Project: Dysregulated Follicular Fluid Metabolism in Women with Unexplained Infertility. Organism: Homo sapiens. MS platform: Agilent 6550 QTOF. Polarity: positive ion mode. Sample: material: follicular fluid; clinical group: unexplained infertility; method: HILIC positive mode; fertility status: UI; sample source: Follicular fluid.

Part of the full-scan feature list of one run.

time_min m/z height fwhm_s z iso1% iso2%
3.06 692.621 4.6e3 71 - - -
3.06 693.624 4.3e3 65 - - -
3.06 768.698 2.3e3 58 - - -
3.06 243.208 2.2e3 52 - - -
3.12 367.332 3.6e3 74 - - -
3.12 752.509 3.2e3 216 - - -
3.12 664.596 3.2e3 57 - - -
3.12 243.285 2.1e3 44 - - -
3.12 215.148 2.1e3 32 - - -
3.12 322.176 1.9e3 20 - - -
3.18 105.069 4.9e3 82 - - -
3.18 317.112 2.6e3 59 - - -
3.18 227.175 2.6e3 33 - - -
3.18 712.636 2.5e3 63 - - -
3.18 533.397 2.1e3 59 - - -
3.24 391.280 4.4e3 113 - - -
3.24 684.605 3.5e3 100 - - -
3.24 147.115 3.4e3 71 - - -
3.24 917.816 2.4e3 95 - - -
3.29 482.399 3.6e3 197 - - -
3.29 915.802 3.2e3 86 1 66 -
3.29 794.714 3.0e3 101 - - -
3.29 357.144 2.6e3 18 - - -
3.36 339.342 6.0e3 119 - - -
3.36 711.540 4.8e3 82 - - -
3.36 145.097 3.1e3 86 - - -
3.36 383.317 2.5e3 114 - - -
3.36 600.512 2.4e3 78 - - -
3.36 344.224 2.1e3 55 - - -
3.36 141.100 2.1e3 26 - - -
3.42 394.290 5.6e3 34 - - -
3.42 137.043 4.7e3 37 - - -
3.42 396.307 4.7e3 26 - - -
3.42 198.122 2.9e3 114 - - -
3.42 680.626 2.6e3 47 - - -
3.48 372.307 5.4e3 26 - - -
3.48 669.627 3.9e3 64 - - -
3.48 714.605 3.5e3 74 - - -
3.48 796.729 3.3e3 101 - - -
3.48 628.544 3.3e3 102 - - -
3.48 113.070 3.0e3 69 - - -
3.48 209.138 3.0e3 164 - - -
3.48 175.147 2.8e3 39 - - -
3.48 172.106 2.6e3 63 - - -
3.48 438.374 2.4e3 162 - - -
3.48 254.195 2.2e3 49 - - -
3.55 656.575 5.0e3 98 - - -
3.55 112.086 3.4e3 101 - - -
3.55 694.636 3.2e3 51 - - -
3.55 596.588 2.9e3 70 - - -
3.55 543.032 2.7e3 15 - - -
3.55 712.544 2.6e3 58 - - -
3.55 707.637 2.5e3 38 - - -
3.55 392.279 2.4e3 23 - - -
3.55 169.096 2.1e3 30 - - -
3.61 201.100 6.1e3 121 - - -
3.61 540.530 3.0e3 171 - - -
3.61 139.049 3.0e3 82 - - -
3.61 151.041 2.4e3 35 - - -
3.61 254.103 2.3e3 56 - - -
3.61 539.536 2.2e3 54 - - -
3.67 593.592 5.3e3 192 1 46 -
3.67 184.106 4.2e3 104 - - -
3.67 419.311 4.0e3 104 - - -
3.67 366.260 3.2e3 24 - - -
3.67 227.174 2.9e3 48 - - -
3.67 225.168 2.9e3 133 - - -
3.67 214.117 2.4e3 53 - - -
3.75 355.281 6.0e3 201 1 36 -
3.75 116.999 5.4e3 65 - - -
3.75 532.430 5.4e3 92 - - -
3.75 218.206 4.7e3 156 - - -
3.75 140.080 4.2e3 126 - - -
3.75 130.158 3.3e3 83 - - -
3.75 359.312 3.2e3 52 - - -
3.75 211.117 2.9e3 121 - - -
3.75 488.388 2.8e3 59 - - -
3.75 384.342 2.6e3 64 - - -
3.75 587.542 2.6e3 98 - - -
3.75 709.494 2.0e3 19 - - -
3.80 516.418 5.7e3 108 - - -
3.80 341.302 5.0e3 65 - - -
3.80 544.452 3.5e3 95 - - -
3.80 313.271 3.4e3 91 - - -
3.80 243.179 2.1e3 23 - - -
3.87 381.294 4.2e3 59 - - -
3.87 340.246 3.7e3 33 - - -
3.87 460.256 3.4e3 48 - - -
3.87 537.389 3.3e3 95 - - -
3.87 120.010 3.0e3 53 - - -
3.87 188.137 2.9e3 95 - - -
3.87 344.310 2.8e3 74 - - -
3.87 205.070 2.7e3 45 - - -
3.87 444.327 2.7e3 160 - - -
3.87 658.503 2.7e3 164 - - -
3.87 152.056 2.7e3 55 - - -
3.87 255.140 2.6e3 59 - - -
3.87 257.159 2.5e3 45 - - -
3.87 202.115 2.4e3 42 - - -
3.92 543.339 5.8e3 123 - - -
